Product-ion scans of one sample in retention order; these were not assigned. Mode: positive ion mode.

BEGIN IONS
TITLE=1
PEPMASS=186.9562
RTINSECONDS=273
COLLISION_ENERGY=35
87.0646 3
88.1102 2
97.0492 16
99.0290 13
101.0647 2
114.9928 30
117.0001 1
125.0128 24
128.1360 7
129.0075 9
131.0599 12
135.9571 2
137.0888 3
140.9923 3
142.9933 24
145.9405 100
154.9213 15
163.9206 10
165.8879 1
169.0653 4
END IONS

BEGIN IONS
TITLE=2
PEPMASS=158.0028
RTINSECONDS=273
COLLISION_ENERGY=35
107.0007 30
110.1346 1
112.0560 41
114.0184 1
117.0071 100
130.0462 3
140.1159 1
146.1590 2
END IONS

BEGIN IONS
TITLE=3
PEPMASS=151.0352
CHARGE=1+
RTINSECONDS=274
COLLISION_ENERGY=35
110.0856 100
111.0835 8
127.8945 6
END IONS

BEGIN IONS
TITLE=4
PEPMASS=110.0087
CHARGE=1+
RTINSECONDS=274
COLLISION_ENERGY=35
69.0883 34
82.0937 100
87.0735 1
100.0352 2
END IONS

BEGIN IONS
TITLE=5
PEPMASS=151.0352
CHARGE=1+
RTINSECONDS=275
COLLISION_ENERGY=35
109.0483 2
110.0837 2
112.0549 100
129.0455 1
130.0471 6
131.9234 2
END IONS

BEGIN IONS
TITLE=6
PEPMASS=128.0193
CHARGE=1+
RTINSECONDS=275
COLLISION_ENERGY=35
84.0708 10
87.1233 2
110.0531 100
END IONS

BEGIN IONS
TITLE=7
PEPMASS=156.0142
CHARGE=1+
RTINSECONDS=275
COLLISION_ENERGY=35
110.0572 100
127.9313 5
END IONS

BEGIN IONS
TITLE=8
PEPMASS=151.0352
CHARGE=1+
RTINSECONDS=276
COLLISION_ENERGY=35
110.0696 100
111.0771 8
127.9292 6
END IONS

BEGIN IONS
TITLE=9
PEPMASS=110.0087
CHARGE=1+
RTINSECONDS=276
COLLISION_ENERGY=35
66.0884 100
69.0808 16
82.0667 42
89.5393 48
98.3743 22
END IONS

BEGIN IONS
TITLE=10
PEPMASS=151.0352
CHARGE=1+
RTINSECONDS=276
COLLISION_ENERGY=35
109.0884 2
111.1528 18
112.0855 100
129.1602 2
129.9713 6
132.0685 2
END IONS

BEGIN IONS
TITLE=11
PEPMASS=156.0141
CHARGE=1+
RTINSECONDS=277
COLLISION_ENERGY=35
110.0354 100
127.8793 6
END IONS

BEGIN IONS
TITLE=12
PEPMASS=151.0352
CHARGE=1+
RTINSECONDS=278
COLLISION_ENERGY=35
106.0764 2
110.0567 100
111.0610 10
127.8967 6
END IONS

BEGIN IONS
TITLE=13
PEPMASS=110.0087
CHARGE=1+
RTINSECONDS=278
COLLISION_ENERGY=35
66.0991 100
69.0749 15
82.0750 41
89.6427 58
98.3467 22
END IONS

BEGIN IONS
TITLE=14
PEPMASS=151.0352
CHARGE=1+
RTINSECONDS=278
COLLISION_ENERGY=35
109.0385 4
112.0655 100
129.1382 2
129.9949 7
131.9776 3
END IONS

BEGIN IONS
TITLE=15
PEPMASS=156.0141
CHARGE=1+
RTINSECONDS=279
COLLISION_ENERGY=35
110.0572 100
128.1263 4
END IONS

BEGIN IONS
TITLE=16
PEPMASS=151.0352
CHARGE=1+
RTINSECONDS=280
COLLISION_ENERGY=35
106.0424 2
110.0649 100
111.0877 9
127.9111 6
END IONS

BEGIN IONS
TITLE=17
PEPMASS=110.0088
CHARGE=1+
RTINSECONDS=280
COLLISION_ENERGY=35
66.1232 91
69.0936 14
82.0934 43
89.6332 100
98.3754 40
100.1769 1
END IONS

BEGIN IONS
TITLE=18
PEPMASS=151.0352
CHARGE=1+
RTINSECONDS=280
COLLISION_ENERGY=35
109.0542 4
110.1177 4
112.0655 100
129.1670 2
129.9659 6
131.9599 3
135.1283 1
140.8389 2
END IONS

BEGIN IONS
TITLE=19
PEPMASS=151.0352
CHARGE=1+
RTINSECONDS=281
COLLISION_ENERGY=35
108.0001 43
110.1059 46
111.0932 100
127.9120 3
128.9120 8
131.0249 3
139.8857 3
END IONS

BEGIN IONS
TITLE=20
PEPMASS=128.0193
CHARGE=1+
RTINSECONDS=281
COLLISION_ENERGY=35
84.1023 11
87.0415 1
100.0542 4
110.0812 100
END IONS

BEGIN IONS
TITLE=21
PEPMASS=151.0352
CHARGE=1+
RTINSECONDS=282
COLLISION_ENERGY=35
106.0158 3
108.1295 2
110.0397 100
111.0669 8
127.9054 7
133.0432 1
END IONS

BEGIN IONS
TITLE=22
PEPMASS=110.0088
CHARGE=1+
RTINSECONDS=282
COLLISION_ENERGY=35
82.0381 100
100.0083 1
END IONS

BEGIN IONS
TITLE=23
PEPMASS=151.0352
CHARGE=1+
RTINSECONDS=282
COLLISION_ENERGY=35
109.0914 7
111.1463 13
112.0638 100
129.1339 1
129.9586 6
131.9746 3
135.0659 3
140.8586 3
END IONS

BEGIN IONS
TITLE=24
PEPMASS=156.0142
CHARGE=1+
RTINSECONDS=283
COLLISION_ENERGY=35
110.0613 100
112.0164 1
115.0881 1
128.0764 7
135.0332 2
143.8823 1
END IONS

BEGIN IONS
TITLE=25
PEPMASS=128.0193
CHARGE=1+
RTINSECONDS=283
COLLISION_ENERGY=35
84.1084 11
87.0521 1
100.0596 4
107.0237 3
110.0520 100
115.8675 2
END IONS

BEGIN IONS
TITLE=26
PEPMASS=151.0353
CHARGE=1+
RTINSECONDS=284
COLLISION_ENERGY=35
106.0461 4
107.9931 2
110.0726 100
111.0611 9
127.9025 6
129.0153 1
133.0735 1
END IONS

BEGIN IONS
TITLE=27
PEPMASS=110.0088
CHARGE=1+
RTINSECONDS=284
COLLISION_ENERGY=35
66.0943 100
69.0934 14
END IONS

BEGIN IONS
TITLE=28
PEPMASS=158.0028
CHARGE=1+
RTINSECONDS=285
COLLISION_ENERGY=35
107.0399 32
112.0521 9
114.1139 1
117.0506 100
130.0363 2
END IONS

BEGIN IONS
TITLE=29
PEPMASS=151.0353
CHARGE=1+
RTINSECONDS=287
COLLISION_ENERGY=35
105.9750 4
108.0810 2
110.0800 100
111.0697 5
127.9855 4
133.0618 1
END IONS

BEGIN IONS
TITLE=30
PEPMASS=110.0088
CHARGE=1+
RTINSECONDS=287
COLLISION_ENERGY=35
69.0399 100
69.9823 9
103.9543 5
106.9837 4
END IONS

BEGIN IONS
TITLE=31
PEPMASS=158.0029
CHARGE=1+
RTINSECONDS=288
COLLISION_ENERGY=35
107.0092 31
112.0897 3
114.1001 1
116.9854 100
130.0696 1
END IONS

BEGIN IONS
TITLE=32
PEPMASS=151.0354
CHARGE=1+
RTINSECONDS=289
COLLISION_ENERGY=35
105.9893 5
108.0572 3
110.0306 100
127.9360 6
131.9742 3
133.0793 4
END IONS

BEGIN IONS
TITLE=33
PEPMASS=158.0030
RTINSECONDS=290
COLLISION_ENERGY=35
107.0322 28
112.0638 2
114.1378 1
117.0356 100
END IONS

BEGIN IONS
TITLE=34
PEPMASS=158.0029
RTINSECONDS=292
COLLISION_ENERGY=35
95.0117 3
97.0874 33
100.8871 1
107.0463 30
111.0492 3
114.1256 2
115.1034 6
117.0354 100
118.0887 4
129.0964 3
139.1080 5
140.1104 2
END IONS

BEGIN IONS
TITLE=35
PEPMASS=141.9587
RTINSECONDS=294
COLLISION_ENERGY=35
98.0435 100
114.0312 11
END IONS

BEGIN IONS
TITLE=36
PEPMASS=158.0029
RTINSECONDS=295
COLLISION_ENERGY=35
95.0244 2
97.0512 26
107.0373 30
111.1438 1
112.1307 1
113.0325 1
115.0314 5
117.0306 100
117.9814 4
129.0197 3
139.1177 5
140.1488 3
END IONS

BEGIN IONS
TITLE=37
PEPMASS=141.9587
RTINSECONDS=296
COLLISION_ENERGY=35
97.9905 100
114.0609 11
END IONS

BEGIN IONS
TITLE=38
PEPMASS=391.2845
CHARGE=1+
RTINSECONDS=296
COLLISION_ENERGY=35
149.0562 100
167.1224 26
279.0248 32
372.8026 2
END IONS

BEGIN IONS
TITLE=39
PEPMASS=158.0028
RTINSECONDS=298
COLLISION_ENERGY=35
95.1144 2
97.0526 25
107.0269 31
111.0632 2
112.1356 1
113.1202 1
114.1356 3
115.0785 5
117.0270 100
118.0330 4
128.9418 3
139.0669 6
140.1108 3
148.8671 1
END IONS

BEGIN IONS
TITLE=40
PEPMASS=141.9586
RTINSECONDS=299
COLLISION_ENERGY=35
98.0479 100
113.9912 10
END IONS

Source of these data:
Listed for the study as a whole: Physcomitrium patens, blank sample
MS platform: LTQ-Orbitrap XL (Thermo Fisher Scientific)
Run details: strain: Gransden; tissue: gametophore; organism: Physcomitrium patens; treatment: 18O treatment
Project: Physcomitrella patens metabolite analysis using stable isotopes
